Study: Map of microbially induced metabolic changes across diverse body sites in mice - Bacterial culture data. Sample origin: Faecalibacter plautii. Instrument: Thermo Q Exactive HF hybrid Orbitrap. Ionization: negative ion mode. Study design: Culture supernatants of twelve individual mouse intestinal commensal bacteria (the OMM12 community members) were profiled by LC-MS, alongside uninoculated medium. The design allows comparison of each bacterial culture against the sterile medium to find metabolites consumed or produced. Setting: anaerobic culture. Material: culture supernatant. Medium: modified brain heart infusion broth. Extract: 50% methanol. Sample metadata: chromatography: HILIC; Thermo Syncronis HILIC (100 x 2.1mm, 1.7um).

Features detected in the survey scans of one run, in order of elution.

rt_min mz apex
0.16 100.914 1.6e4
0.16 117.928 1.6e4
0.22 118.004 1.1e4
0.25 115.943 1.8e4
0.29 100.926 1.7e4
0.38 144.955 1.1e4
0.41 115.897 1.4e4
0.43 100.926 1.7e4
0.44 117.919 7.9e4
0.44 115.897 2.1e4
0.45 100.952 2.0e4
0.45 100.925 1.4e4
0.46 100.938 2.3e4
0.46 100.939 2.2e4
0.46 115.927 2.1e4
0.46 100.941 1.8e4
0.46 115.929 1.7e4
0.46 115.928 1.6e4
0.46 100.940 1.6e4
0.46 115.928 1.5e4
0.46 100.925 1.5e4
0.46 115.911 1.0e4
0.49 239.059 3.6e4
0.50 239.128 3.8e4
0.51 297.732 3.9e4
0.51 295.735 3.2e4
0.51 299.729 2.1e4
0.55 223.027 1.0e5
0.55 169.833 5.4e4
0.55 167.836 5.2e4
0.55 180.066 3.8e4
0.55 311.221 3.5e4
0.55 313.237 3.1e4
0.55 163.897 3.0e4
0.55 286.128 3.0e4
0.55 100.952 3.0e4
0.55 187.133 2.4e4
0.55 115.944 2.4e4
0.55 293.175 2.4e4
0.55 137.024 2.3e4
0.55 169.834 2.2e4
0.55 212.936 2.1e4
0.55 119.907 2.1e4
0.55 129.055 2.0e4
0.55 329.232 1.9e4
0.55 171.831 1.7e4
0.55 242.027 1.4e4
0.55 257.818 1.3e4
0.55 171.830 1.2e4
0.55 165.894 1.1e4
0.57 500.782 4.6e4
0.57 164.071 2.2e4
0.57 202.907 1.7e4
0.57 502.778 1.6e4
0.58 171.946 1.0e5
0.58 157.011 8.6e4
0.58 100.926 8.5e4
0.58 128.959 7.4e4
0.58 90.933 6.1e4
0.58 131.071 5.9e4
0.58 194.923 5.2e4
0.58 138.019 5.0e4
0.58 235.925 4.6e4
0.58 102.948 4.1e4
0.58 201.957 4.1e4
0.58 97.931 3.8e4
0.58 102.956 3.8e4
0.58 330.103 3.6e4
0.58 188.949 3.5e4
0.58 200.092 3.4e4
0.58 101.941 3.3e4
0.58 139.944 2.9e4
0.58 189.920 2.9e4
0.58 145.931 2.6e4
0.58 84.990 2.4e4
0.58 243.967 2.3e4
0.58 111.020 2.3e4
0.58 92.929 2.3e4
0.58 543.779 2.2e4
0.58 184.934 2.2e4
0.58 158.081 2.1e4
0.58 188.932 1.7e4
0.58 101.924 1.7e4
0.58 258.915 1.7e4
0.58 180.899 1.7e4
0.58 498.782 1.7e4
0.58 136.894 1.6e4
0.58 87.008 1.5e4
0.58 299.918 1.5e4
0.58 185.949 1.4e4
0.58 133.014 1.4e4
0.58 83.930 1.4e4
0.58 144.943 1.3e4
0.58 180.972 1.2e4
0.58 117.019 1.2e4
0.58 270.941 1.2e4
0.58 179.891 1.0e4
0.59 244.849 4.4e4
0.59 215.867 1.7e4
0.59 136.051 1.7e4
0.59 116.035 1.6e4
0.59 248.843 1.3e4
0.59 144.066 1.3e4
0.59 254.878 1.2e4
0.60 68.014 1.0e5
0.60 205.839 7.5e4
0.60 207.836 6.6e4
0.60 246.846 5.2e4
0.60 100.926 4.6e4
0.60 125.873 2.8e4
0.60 209.833 2.5e4
0.60 127.870 1.6e4
0.60 196.810 1.4e4
0.62 193.815 3.9e4
0.62 213.888 3.5e4
0.62 215.885 2.2e4
0.63 297.732 7.0e4
0.63 295.735 5.2e4
0.63 156.012 3.5e4
0.63 291.784 2.5e4
0.63 269.836 1.8e4
0.63 261.774 1.3e4
0.64 244.847 6.2e4
0.64 201.858 5.4e4
0.64 167.836 2.8e4
0.64 235.819 2.8e4
0.64 169.833 2.6e4
0.64 230.868 2.5e4
0.64 131.944 1.7e4
0.64 271.833 1.6e4
0.64 245.848 1.5e4
0.64 298.855 1.3e4
0.64 169.834 1.1e4
0.64 171.831 1.1e4
0.65 198.863 2.5e4
0.65 249.842 1.1e4
0.67 131.071 9.0e4
0.67 121.029 7.7e4
0.67 228.123 6.0e4
0.67 166.050 5.9e4
0.67 159.011 2.8e4
0.67 138.019 2.8e4
0.67 431.182 2.6e4
0.67 141.019 2.5e4
0.67 112.040 2.1e4
0.67 208.097 1.6e4
0.67 123.008 1.3e4
0.67 159.066 1.1e4
0.68 135.894 7.7e4
0.68 100.926 6.1e4
0.68 200.092 6.1e4
0.68 195.113 5.7e4
0.68 152.035 4.4e4
0.68 192.928 4.2e4
0.68 139.944 3.2e4
0.68 84.990 2.5e4
0.68 184.934 2.1e4
0.68 137.891 1.9e4
0.68 90.933 1.5e4
0.68 169.863 1.2e4
0.69 200.128 9.3e4
0.69 157.011 5.5e4
0.69 110.035 4.8e4
0.69 84.009 4.6e4
0.69 174.055 4.2e4
0.69 102.956 3.9e4
0.69 132.900 3.8e4
0.69 191.019 1.8e4
0.69 73.970 1.6e4
0.69 150.889 1.4e4
0.69 92.928 1.3e4
0.69 180.066 1.2e4
0.69 104.953 1.1e4
0.69 152.071 1.1e4
0.69 120.056 1.1e4
0.69 113.024 1.0e4
0.70 187.097 9.1e4
0.70 201.801 9.1e4
0.70 182.988 7.1e4
0.70 297.732 7.0e4
0.70 329.232 6.7e4
0.70 313.835 5.8e4
0.70 295.735 5.6e4
0.70 139.001 3.7e4
0.70 229.097 3.3e4
0.70 299.729 3.2e4
0.70 126.997 3.0e4
0.70 141.020 3.0e4
0.70 228.066 2.7e4
0.70 128.928 2.6e4
0.70 310.840 2.5e4
0.70 162.838 2.2e4
0.70 269.787 2.2e4
0.70 160.841 2.1e4
0.70 212.910 2.0e4
0.70 176.071 1.8e4
0.70 202.881 1.6e4
0.70 228.993 1.6e4
0.70 255.821 1.5e4
0.70 386.170 1.4e4
